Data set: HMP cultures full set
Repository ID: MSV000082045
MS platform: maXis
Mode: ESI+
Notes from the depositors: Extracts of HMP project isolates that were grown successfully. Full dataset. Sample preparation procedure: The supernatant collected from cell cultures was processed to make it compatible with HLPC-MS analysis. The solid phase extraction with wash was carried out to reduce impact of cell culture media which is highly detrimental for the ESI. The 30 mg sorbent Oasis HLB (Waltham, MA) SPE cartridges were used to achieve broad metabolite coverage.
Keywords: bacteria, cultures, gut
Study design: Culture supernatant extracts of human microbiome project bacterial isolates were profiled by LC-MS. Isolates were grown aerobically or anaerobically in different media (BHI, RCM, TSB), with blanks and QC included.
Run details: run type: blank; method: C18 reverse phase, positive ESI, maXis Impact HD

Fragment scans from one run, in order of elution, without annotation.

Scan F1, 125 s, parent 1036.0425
   mass/charge     Height [%]
=============================
      115.0361            100
      179.8873             12
      185.0433              7
      212.9044              7
      268.9802              8
      295.0910              9
      299.0608             10
      321.1440              7
      344.9550              9
      355.0669             13
      360.0136             10
      461.9626             12
      498.5147              9
      526.5095             25
      527.0085             16
      531.5130              8
      532.5087              8
      535.4959             11
      677.9719              8
      682.3382             13
      750.9973              8
      793.2534              8
      809.3336              9
      817.5676              9
      843.9537              7
      922.0052             23
      943.9897             78
      944.9899             40

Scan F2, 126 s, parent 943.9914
   mass/charge     Height [%]
=============================
       82.9467              4
      148.0025              3
      158.9649              3
      195.0617              3
      215.0258              3
      243.0471              3
      267.1167              4
      282.1422              4
      317.9846              4
      342.9424              4
      349.1615              2
      365.1924              3
      412.8213              3
      417.9651              3
      491.9058              3
      514.9141              2
      517.8663              3
      526.9287              4
      533.9395              3
      712.7162              3
      715.9687              2
      792.6236              3
      799.4294              3
      801.6378              3
      812.3090              3
      902.9854              3
      940.9656              4
      943.9881            100

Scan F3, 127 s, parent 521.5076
   mass/charge     Height [%]
=============================
       83.0319             10
       91.0612             14
      115.0752             11
      182.0118             11
      237.1090              9
      250.9123             10
      256.9747             10
      267.1238             24
      287.0613             13
      290.8785             10
      293.1466             16
      303.1648             11
      321.9231             16
      347.0548             13
      381.0201             11
      395.9922             19
      426.8237              9
      441.9921             11
      442.4944             34
      451.4899             30
      452.4923              9
      498.4905            100
      498.9778             10
      499.5062             10
      507.4972             61
      507.9796              9
      508.0111             10
      516.4974             10

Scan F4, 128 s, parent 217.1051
   mass/charge     Height [%]
=============================
       95.0874             10
      105.0324             12
      110.9768              6
      113.0594             10
      129.9744             15
      131.0026             11
      131.9789             14
      132.9935             11
      133.0603              5
      137.1049              9
      139.9125              8
      152.9528             11
      153.0071             10
      155.0753              9
      158.0139             12
      170.9522             10
      174.0899             15
      176.9225             15
      180.0439             15
      190.0267              7
      191.0644             16
      195.0152              7
      199.0654             11
      201.1078             13
      202.1231             10
      211.0700              8
      217.1022            100

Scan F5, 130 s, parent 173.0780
   mass/charge     Height [%]
=============================
       84.9599             12
       88.0131             10
       90.9779             10
       95.0828             30
       97.0654             10
      102.9716             12
      109.1022             13
      115.0743              9
      122.0181              8
      127.0829              8
      132.0032             11
      133.0060             11
      135.0396             13
      147.0813             10
      149.0016             12
      149.9398             12
      150.0140            100
      151.0501             10
      154.0757             17
      168.0109              9
      173.0807             60

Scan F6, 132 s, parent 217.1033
   mass/charge     Height [%]
=============================
       84.9581              8
       97.0085              7
      119.0724             10
      125.0980              7
      126.9520              6
      130.9960              6
      132.9030              8
      137.0949             20
      148.0050             10
      148.9972              9
      152.0796              6
      163.1488              8
      166.1000             11
      167.0119              5
      170.0649             14
      174.9457              7
      176.1199             10
      177.0081              8
      180.0601              8
      182.9730             11
      183.0160              7
      195.0191             15
      199.9556              6
      201.1167              6
      217.1052            100

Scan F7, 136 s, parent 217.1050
   mass/charge     Height [%]
=============================
       82.9810             10
      109.0606             12
      112.9865              8
      117.0751             10
      137.0946              5
      145.1010              8
      149.0104             11
      176.9925             10
      177.0844             11
      183.1044             11
      185.1178             15
      186.0058             13
      188.1080              9
      193.0057             13
      198.1117             11
      209.0710              8
      217.1059            100

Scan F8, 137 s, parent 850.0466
   mass/charge     Height [%]
=============================
       80.9486              5
      136.0687              5
      154.9944              4
      212.9201              4
      232.9262              6
      243.9376              5
      245.9420              5
      246.9178              5
      247.9326              4
      248.9205              5
      249.9061              4
      320.9228              4
      329.9857              4
      382.9325              5
      385.1561              4
      391.8738              4
      439.8611              5
      487.5697              4
      491.9829              5
      543.9728              4
      563.9523              4
      563.9896              4
      655.9712              5
      675.9802             12
      793.1061              5
      807.9955            100
      809.0067             19
      850.0446              8

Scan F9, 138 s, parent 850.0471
   mass/charge     Height [%]
=============================
      183.9541              4
      185.9527              8
      226.9304              4
      228.9092              4
      245.9095              5
      245.9381              7
      257.9141              5
      257.9954              5
      279.2030              5
      280.0174              6
      319.9211              5
      359.9533              7
      369.1009              6
      371.0999             10
      410.9176              6
      431.9449              7
      436.8690              5
      477.2517              4
      506.8197              4
      542.0892              4
      594.3278              6
      623.7996              6
      641.0776              4
      675.9773             16
      676.9312              5
      808.0003            100
      808.9972             15
      850.0445             16

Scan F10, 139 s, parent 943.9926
   mass/charge     Height [%]
=============================
      124.0406              7
      132.9947              5
      171.0758              6
      172.9589              8
      233.8530              6
      267.1125              6
      323.9719              5
      330.0574              7
      337.1628             10
      340.9209              7
      348.9703             11
      381.1995              6
      401.2384             10
      422.8950              6
      441.7504              7
      471.6975              6
      507.5045              6
      513.2305              6
      519.7464              5
      539.1275              5
      543.8875              6
      574.9015              7
      580.9738              6
      597.3152              6
      726.8557              5
      902.0541              6
      939.5026             13
      943.9919            100

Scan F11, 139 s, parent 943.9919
   mass/charge     Height [%]
=============================
      262.1437              7
      267.1020             11
      291.0913              7
      359.0641              7
      364.8216              7
      392.4395              7
      403.9889              6
      413.8662              6
      441.1181              7
      457.3429              6
      470.8612             10
      515.0464             10
      563.9428              9
      565.7238             11
      647.5740              9
      695.2811              7
      696.8127              7
      708.8936             11
      718.1846              9
      740.8696             21
      744.1674              9
      754.3835              7
      762.9187              7
      781.9396              9
      790.0051              7
      903.0239              7
      940.9812              8
      943.9894            100

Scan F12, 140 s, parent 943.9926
   mass/charge     Height [%]
=============================
      175.0391              7
      233.0469              7
      234.9802              9
      262.9467              8
      290.9971             11
      343.9234              8
      394.0425              7
      480.0799              8
      490.7397              7
      493.8376              6
      507.4572              8
      513.7567              6
      518.0257             11
      546.9482              7
      567.8596              8
      599.2450              8
      616.8624              8
      621.6021              9
      629.1057              9
      661.0627              6
      665.9557              8
      679.2631             10
      697.6354             10
      698.7169             15
      731.7565              6
      743.9814              6
      771.8006              7
      943.9985            100

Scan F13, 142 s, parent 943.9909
   mass/charge     Height [%]
=============================
      204.0973              4
      226.0840              4
      229.1161              4
      237.1010              3
      252.9592              3
      267.1546              4
      350.7195              4
      376.9426              3
      387.8661              3
      411.7932              3
      447.9572              3
      473.9012              4
      483.5093              5
      553.9476              4
      586.8035              3
      660.8376              5
      664.9897              5
      668.6084              4
      678.6675              5
      688.8710              3
      691.7012              3
      728.5169              3
      744.7933              4
      771.8921              4
      888.6750              3
      903.8300             10
      909.1235              4
      943.9868            100

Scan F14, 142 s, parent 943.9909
   mass/charge     Height [%]
=============================
      115.0901              4
      180.1176              6
      197.0729              4
      203.0633              4
      217.0811              6
      240.1021              5
      275.0692              5
      301.0936              4
      310.9040              6
      332.9773              4
      341.1695              6
      367.9731              4
      369.1922              4
      376.8773              4
      398.1839              6
      444.8541              4
      459.4108              6
      470.8596              4
      493.1535              5
      590.8956              4
      633.9047              5
      642.1893              5
      660.3962              4
      772.8456              4
      901.1585              4
      902.0041              4
      928.9574              5
      943.9886            100

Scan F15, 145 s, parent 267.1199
   mass/charge     Height [%]
=============================
       83.0486              9
       83.0868              8
       85.0904             11
       97.0714              9
       97.1011             22
      113.0624              8
      123.0797             22
      125.0984              8
      130.0695             10
      146.0673              8
      147.0520              9
      147.1138              9
      159.0981             10
      161.0920             10
      172.9526              9
      177.0054             20
      181.0138              8
      185.0288              9
      190.0351              8
      193.0912             10
      209.0884             15
      209.1157             12
      210.0878             12
      210.1214             11
      211.0945             11
      215.1414             10
      233.2320              8
      267.1184            100

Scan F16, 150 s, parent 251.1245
   mass/charge     Height [%]
=============================
      123.0801             11
      135.1183             10
      138.0570             10
      141.0766              7
      149.0154              4
      153.0727              9
      167.1013             10
      169.0787              9
      181.0867              7
      195.0921             13
      198.9545              7
      206.0648             12
      209.1094              5
      222.1972             12
      234.0881              9
      251.1282            100

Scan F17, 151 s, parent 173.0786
   mass/charge     Height [%]
=============================
       80.9911              5
       90.0467             14
       95.0859             21
      104.0066              9
      115.0370             12
      132.0082             13
      142.0789             12
      150.0143             53
      157.0235             10
      163.0083             11
      173.0770            100

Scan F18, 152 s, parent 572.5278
   mass/charge     Height [%]
=============================
       95.0602             10
      131.0000             10
      140.0313             12
      149.0171             10
      171.0095             10
      177.0259             14
      186.0877             13
      201.0828             12
      202.0616             12
      212.0151             10
      215.0620             12
      228.9071             10
      240.0926             10
      250.9206             10
      263.1221             12
      291.0230             12
      294.9818             10
      369.0662             10
      372.8572             10
      385.0217             12
      445.1133             12
      491.5034             12
      526.5092            100
      526.7529             11
      527.0106             17
      536.0090             20
      555.6295             18
      569.3157             20

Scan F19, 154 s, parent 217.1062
   mass/charge     Height [%]
=============================
       99.0816             11
      111.0803              8
      115.0761              7
      116.9910             12
      123.0803             10
      127.0374             11
      131.9655              6
      149.0177             10
      150.0313             15
      154.0168              6
      159.1031              8
      160.0710              6
      161.0095              7
      161.0996              9
      174.0567             12
      177.0087             10
      183.0996              7
      212.9906              8
      217.1062            100

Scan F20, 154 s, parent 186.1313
   mass/charge     Height [%]
=============================
       75.0260             31
       79.0205             20
       95.0149              8
       97.0156              7
      102.0174              7
      105.0426              9
      106.8691              7
      107.0529             11
      109.0592              9
      110.0679              8
      111.0800              9
      114.0151              9
      121.0704             15
      123.1207              9
      125.0991              7
      126.0339              8
      127.0767             21
      137.0197              7
      139.0757              7
      145.1038             17
      149.0086              7
      155.0479             11
      163.1153            100
      164.0564             14
      164.1159             22
      167.0988              9
      181.1252             23
      186.1309             10

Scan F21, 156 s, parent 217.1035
   mass/charge     Height [%]
=============================
       83.0490              6
       97.0708              8
      101.0552              4
      106.0837              9
      112.9909              7
      120.9914              7
      123.0873             10
      124.9937              9
      130.9993             17
      131.0363              8
      148.0170              5
      149.0106             15
      155.0650              9
      158.9970              6
      167.0233              7
      174.0552             10
      174.9726             10
      174.9921              7
      175.0980              7
      183.1000             11
      194.9874              8
      199.0934              7
      199.1309              9
      214.9482              4
      217.1043            100

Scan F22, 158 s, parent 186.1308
   mass/charge     Height [%]
=============================
       77.0054              5
       79.0223             14
       84.0409              5
       85.0598              5
       93.0476              6
       95.0535              9
      107.0394              6
      108.0580              5
      114.9565              5
      115.9644              5
      121.0696             10
      127.0924             15
      128.0960              8
      128.9504              6
      133.9739              5
      134.0439              6
      144.0896              6
      145.1024             33
      150.9574              6
      162.0987              6
      163.1164            100
      164.0595              6
      164.1176             33
      167.1082             11
      169.0832             17
      179.0194              6
      181.1244             37
      186.1312              7

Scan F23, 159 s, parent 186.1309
   mass/charge     Height [%]
=============================
       79.0195             12
       85.0449              8
       95.0161             12
       96.0160              9
      106.0352             11
      107.0483             10
      117.9357             11
      119.0016              9
      121.0678             13
      121.0995              8
      123.0972              8
      125.0741              9
      127.0943             38
      128.0984              9
      142.0624              8
      144.0508             10
      145.0869             11
      145.1057             25
      146.9566             10
      156.9692              9
      161.0998             10
      162.0951             10
      163.1159            100
      164.0329             12
      167.0944             11
      169.1133              9
      181.1256             57
      186.1332             15

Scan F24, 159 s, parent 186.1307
   mass/charge     Height [%]
=============================
       75.0239             12
       77.0044              7
       81.0718              5
       84.9574              6
       85.1007              8
       92.9648              7
      107.0506              7
      109.0645              7
      121.0770              7
      123.1151              7
      125.9788              7
      126.0218              7
      127.0781             14
      128.0917             12
      139.1088              6
      145.0858              9
      145.1041             15
      158.9984              6
      159.0481              7
      163.1152            100
      169.0913             11
      171.1005              7
      175.9714              6
      176.9761              7
      181.1262             37
      181.9500              6
      182.1299             11
      186.1276              9

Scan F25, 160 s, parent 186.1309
   mass/charge     Height [%]
=============================
       79.0223              8
       84.9614              9
       93.0376              6
       95.0162              7
       98.9761              5
      113.9644              5
      116.0376              5
      120.9800              6
      121.0645             10
      125.0903              5
      127.0750              8
      127.0901             10
      136.9561              5
      138.9242              5
      145.1048              7
      146.0385              5
      146.1002             11
      152.0555              6
      154.9668              6
      156.0620              5
      157.0540              7
      162.1035             12
      163.1155            100
      164.1117             22
      164.9403              6
      167.0489              5
      181.1254             28
      182.1220              6

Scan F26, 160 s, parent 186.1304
   mass/charge     Height [%]
=============================
       75.0278             13
       78.0037              5
       83.0844              7
       97.0639             10
      107.0547              9
      109.0658             11
      124.0276              6
      125.0729              5
      127.0936             30
      136.0485              8
      145.1045             37
      149.0111              6
      149.1422              9
      152.0616              7
      153.0932             11
      161.0976              9
      162.0064             11
      162.0970              6
      163.0745              9
      163.1149            100
      164.1175             11
      169.0862              9
      176.0787              6
      179.1087              6
      180.0242              6
      181.1280             23
      183.0997              6
      186.1310              9

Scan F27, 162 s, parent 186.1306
   mass/charge     Height [%]
=============================
       79.0194              9
       81.0267              3
       84.9612              3
       85.0662              4
       90.0402              3
      102.9683              4
      107.0524              5
      109.0637              4
      111.0425              4
      112.0427              4
      115.0539              6
      123.0859              4
      127.0926             19
      128.0769              4
      145.1037             19
      152.9902              3
      153.0908              3
      161.9597              3
      163.1152            100
      164.1146             13
      167.1215              3
      167.1487              4
      169.1203              6
      174.0956              5
      181.0951              4
      181.1259             45

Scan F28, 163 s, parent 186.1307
   mass/charge     Height [%]
=============================
       75.0298              4
       77.0076              8
       79.0263              6
       84.9597              6
       89.0387              5
       93.0316              5
       97.9940              7
       99.0613              7
      109.0823              4
      120.9834              4
      121.0690              5
      125.0694              5
      127.0940             17
      131.0012              4
      135.0817              5
      141.0978              5
      145.1051             16
      146.1037              9
      147.0170              4
      147.0801              4
      158.0134              4
      163.1147            100
      165.1141              4
      166.0361              4
      169.0899              4
      181.1244             17
      181.9538              6
      182.1292              5

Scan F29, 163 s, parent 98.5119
   mass/charge     Height [%]
=============================
       76.9862             12
       78.0012             17
       79.0154             12
       79.9870              4
       87.0038            100
       88.0217             25
       96.0141             10

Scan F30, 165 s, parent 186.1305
   mass/charge     Height [%]
=============================
       75.0275             10
       84.9615             17
       97.0650              7
       99.0801              6
      100.9649              7
      107.0498             13
      121.0630              7
      123.1188             11
      127.0955             16
      128.0955              6
      136.9549              7
      136.9700              7
      141.0938              7
      144.0847             10
      145.1037             53
      149.0153              9
      155.0784             11
      162.0042              6
      162.1043             12
      163.1130            100
      164.0648              9
      164.1160             29
      165.1101              7
      169.0852              6
      174.0541              8
      181.1272             29
      181.9506             10
      182.1232             10

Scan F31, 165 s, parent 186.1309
   mass/charge     Height [%]
=============================
       75.0249             18
       77.0051              4
       79.0200              5
       89.0443             12
       93.0355              6
       94.0271              6
      107.0506             10
      109.0630             10
      116.0628              5
      123.1051              6
      127.0935             28
      128.0283              7
      128.0939              6
      132.9375              5
      145.1048              9
      146.9600              5
      150.1363              5
      158.0497              7
      161.0935              5
      163.0699              6
      163.1144            100
      163.9406              9
      164.0893              5
      164.1235              5
      165.0444              5
      169.0519              5
      175.0322              5
      181.1258             42

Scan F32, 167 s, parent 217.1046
   mass/charge     Height [%]
=============================
       75.0471             13
      106.0912             11
      109.0355             11
      112.9907              7
      123.0799              5
      123.1136              8
      131.0014             13
      131.0449              8
      137.0956              8
      139.0710              4
      145.0909              6
      151.9896              9
      153.0484              6
      160.9503              6
      163.0761              5
      170.0588             11
      177.0002              8
      180.1114              9
      185.0097             11
      189.1059              6
      190.1515             14
      194.1065              7
      198.0848             15
      198.1515              7
      199.1371             12
      208.0719             11
      217.1041            100

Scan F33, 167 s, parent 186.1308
   mass/charge     Height [%]
=============================
       75.0266              7
       79.0013              3
       81.0714              4
       82.0176              4
       83.0840              4
       95.0152              7
      109.0642              4
      114.0171              3
      124.0783              4
      126.0731              3
      127.0738              7
      127.0933             24
      128.9488              4
      134.9569              3
      135.0803              5
      139.1095              5
      145.1037             17
      146.1132              3
      151.0751              4
      157.1267              4
      163.0888              5
      163.1147            100
      163.9392              4
      164.1162             13
      167.0692              4
      171.0999              4
      180.0130              4
      181.1233             16

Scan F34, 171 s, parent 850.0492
   mass/charge     Height [%]
=============================
      143.0786              6
      168.0400              6
      200.9404              7
      227.9272             10
      245.9427             10
      246.9155              6
      246.9414              8
      248.9194              7
      256.1435              6
      299.9264             11
      320.9276              9
      341.9217              7
      345.0076              6
      401.8760              6
      524.0693              8
      608.5762              8
      613.4114              6
      648.0954              9
      655.9719             11
      675.9719             15
      677.0040             10
      694.1945              6
      808.0057            100
      808.1027              8
      808.9982             26
      843.4260              6
      847.4047              7
      850.0446             19

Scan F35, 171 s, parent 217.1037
   mass/charge     Height [%]
=============================
       84.9623             10
      122.0248              7
      123.0831             12
      131.0010             34
      134.0689             11
      135.0478              7
      155.0664             12
      167.0204              6
      167.0597             14
      183.1417             11
      188.1040             14
      193.0035             11
      201.1176              7
      217.1048            100

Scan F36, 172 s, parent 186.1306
   mass/charge     Height [%]
=============================
       75.0270             10
       77.0045              4
       78.9846              5
       79.0202             24
       83.0862              4
       89.0410              3
       91.0535              4
       93.0367             12
       95.0163              6
       99.0630              6
      101.0593              3
      103.0583              4
      107.0510              5
      125.0940              9
      127.0936             25
      128.0966              5
      143.9933              3
      144.0897              4
      145.1034             38
      160.0577              4
      163.0349              4
      163.1149            100
      164.0566              4
      164.1163             15
      165.1216              4
      169.0869              4
      181.1208             24
      186.1305              8

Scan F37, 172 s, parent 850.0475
   mass/charge     Height [%]
=============================
      110.0733              7
      115.0333              4
      129.9868              4
      153.0044              4
      156.0784              5
      167.9382              6
      175.9861             11
      194.0907              4
      201.0660              4
      228.9061              4
      229.9165              6
      232.9218              4
      245.9373             10
      272.1380              4
      286.1083              4
      299.9353              4
      324.9340              4
      341.8974              4
      356.1560              4
      563.9650              4
      583.9465              4
      659.8422              4
      675.9794             14
      807.9989            100
      809.0098             27
      809.0803              4
      810.0025              8
      850.0555              7

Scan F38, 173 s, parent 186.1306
   mass/charge     Height [%]
=============================
       75.0238              9
       79.0209              6
       81.0699              3
       84.9582              4
       93.0351             10
       95.0157              3
      107.0517              9
      109.0662              8
      111.0831              7
      121.0683              5
      123.0855              5
      127.0755              4
      127.0935             12
      128.0936              9
      135.0815              7
      136.0868              3
      145.1045             30
      145.9339              5
      146.0929              3
      163.1143            100
      164.0166              3
      164.1181             13
      165.1133              5
      168.1513              5
      181.1278             36
      182.1238              9

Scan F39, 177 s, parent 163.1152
   mass/charge     Height [%]
=============================
       96.0109             24
       99.0659             21
      117.0704             71
      119.0439             31
      120.0897             29
      128.0475             33
      130.0664             24
      134.9753             39
      137.0581             47
      139.9823             28
      140.0595             35
      145.0699             25
      145.1022             43
      149.0632            100
      150.9743             19
      155.9677             16
      159.0132             28
      160.0699             85

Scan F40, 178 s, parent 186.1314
   mass/charge     Height [%]
=============================
       75.0274              9
       77.0043             16
       78.0088              4
       79.0551              5
       83.0791              4
       87.0264              6
       93.0390             10
       95.0112              6
      107.0536             11
      107.0895              7
      109.0647              5
      114.0292              6
      117.0740              5
      121.0628              9
      123.0795              6
      127.0943             28
      145.1059             45
      155.1058              7
      162.0088              6
      163.1151            100
      164.1183             10
      165.1134              3
      169.0889              4
      171.0957              4
      181.1248             22
      181.9443              4
      182.1295              7
      186.1301             14

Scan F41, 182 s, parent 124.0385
   mass/charge     Height [%]
=============================
       79.0536              7
       81.0680              7
       84.0475              8
       96.0576              6
       97.0653              7
      101.0174              7
      105.0690              9
      107.0652             10
      113.0354              6
      115.9453              7
      115.9658              4
      116.9630              5
      117.9591              4
      120.9957              4
      124.0386            100

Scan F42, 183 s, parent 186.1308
   mass/charge     Height [%]
=============================
       75.0290              5
       79.0253              4
       84.9571              5
       85.0499              5
       89.0403             21
       95.0899              7
      117.0754              5
      121.0645              5
      123.1171              4
      125.0648              5
      127.0733              6
      127.0927             21
      134.0125              5
      140.1413              5
      143.9987              6
      145.1065             23
      149.1324              8
      161.9896              4
      163.1160            100
      164.1133             11
      165.0069              4
      165.0846              6
      165.1133              6
      167.1446             22
      169.1479              8
      174.9391              5
      181.1255             36
      186.1290             16

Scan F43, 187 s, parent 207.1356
   mass/charge     Height [%]
=============================
       84.9641              6
       97.9909              6
      110.0526              6
      112.0213             10
      125.9844              6
      139.0171              8
      140.0566              5
      143.9951              8
      146.0186              9
      151.0056              9
      155.9979              7
      161.9605              7
      163.0770              6
      166.9949              6
      181.1796              9
      184.9787             12
      189.0882              5
      191.0181              9
      194.1116             13
      207.1360            100

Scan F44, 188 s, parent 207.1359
   mass/charge     Height [%]
=============================
       84.9583              6
      100.9757              8
      107.0062              6
      111.0804              7
      115.0357              6
      143.9946             20
      145.1012              7
      149.0050             12
      149.0631             10
      151.0194              8
      153.0919              6
      158.0375              6
      184.0918             10
      185.0127              8
      191.0931              7
      197.0192             10
      202.9801              4
      207.1366            100

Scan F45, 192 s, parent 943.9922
   mass/charge     Height [%]
=============================
       80.9482              8
      126.0551              7
      132.9879              7
      149.0075              8
      213.0842              8
      227.0939             12
      231.0439              7
      259.0768              7
      280.9323              8
      311.1657              7
      314.1440              8
      364.9986              8
      413.9120              8
      468.5236              7
      472.9982              8
      485.7849              9
      523.2565              7
      675.9304              9
      714.8083              9
      744.9654              9
      814.4293              9
      839.6752              9
      858.5919             10
      868.3608              8
      871.0037              8
      908.9637              8
      941.5828              9
      943.9931            100

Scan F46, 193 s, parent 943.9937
   mass/charge     Height [%]
=============================
      151.0013             12
      169.0895              9
      171.1059             15
      213.0878             12
      214.1072             12
      236.9920             12
      270.1401             11
      279.1194             10
      319.1526              9
      325.0051             11
      325.0562             10
      341.0626              9
      346.8945             12
      363.0790             12
      465.3240             15
      484.9986             13
      515.7621             13
      588.3157             10
      635.9080             11
      636.0607             12
      688.3479             12
      694.0590             10
      795.0490             11
      846.9839              9
      890.0310              9
      890.8187             15
      942.0172             15
      943.9978            100

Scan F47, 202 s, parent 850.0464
   mass/charge     Height [%]
=============================
      151.9877              6
      170.9750              8
      173.0815              7
      206.0456              7
      217.1478              7
      267.9893              6
      271.9337              8
      272.9148              9
      274.2802              7
      319.9380             15
      431.9514             12
      442.0093              8
      451.9709              8
      524.0311              7
      543.9684              9
      598.5933              7
      635.9738              8
      675.9321              8
      675.9855              7
      695.9973              8
      712.9725              7
      715.9618              6
      733.1688              7
      758.4217              7
      807.9939            100
      808.0885              6
      809.0004             24
      850.0473             18

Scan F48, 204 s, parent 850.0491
   mass/charge     Height [%]
=============================
       86.0901              5
      128.9838              4
      132.9945              5
      216.9527              6
      223.1034              6
      227.9237             15
      231.0955              5
      239.1028              5
      247.9276             10
      263.9051              4
      270.0040              4
      316.9287              4
      319.9319              6
      337.9460              8
      355.0637              6
      413.2563              4
      445.1278              5
      452.9657              4
      541.9644              8
      563.9792             11
      587.0338              5
      597.2197              5
      675.9829              7
      676.9923              5
      693.9819              4
      808.0045            100
      809.0046             23
      810.0179              7

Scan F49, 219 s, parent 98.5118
   mass/charge     Height [%]
=============================
       77.9591             11
       79.0189             14
       87.0038            100
       87.0462             10
       87.1189              6
       88.0069             11
       88.0189              8
       96.0093             34

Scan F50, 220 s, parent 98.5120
   mass/charge     Height [%]
=============================
       80.9734              8
       87.0022            100
       95.0334             10
       96.0095             91
       97.0102              9

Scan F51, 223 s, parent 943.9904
   mass/charge     Height [%]
=============================
      142.9456              9
      181.1113              8
      199.9202              6
      226.9795              6
      250.1142             11
      263.0257              7
      272.9943              7
      282.8523              8
      289.9700              8
      319.2281              6
      411.8823              6
      439.9353              8
      514.7670              6
      552.4319             10
      566.4818              8
      586.0415              6
      607.2698              7
      607.4993             10
      628.5414              6
      640.4165              7
      662.8623              7
      664.9921              8
      676.5449              9
      732.0076              7
      755.9035              7
      798.1165              8
      889.3061              7
      943.9961            100
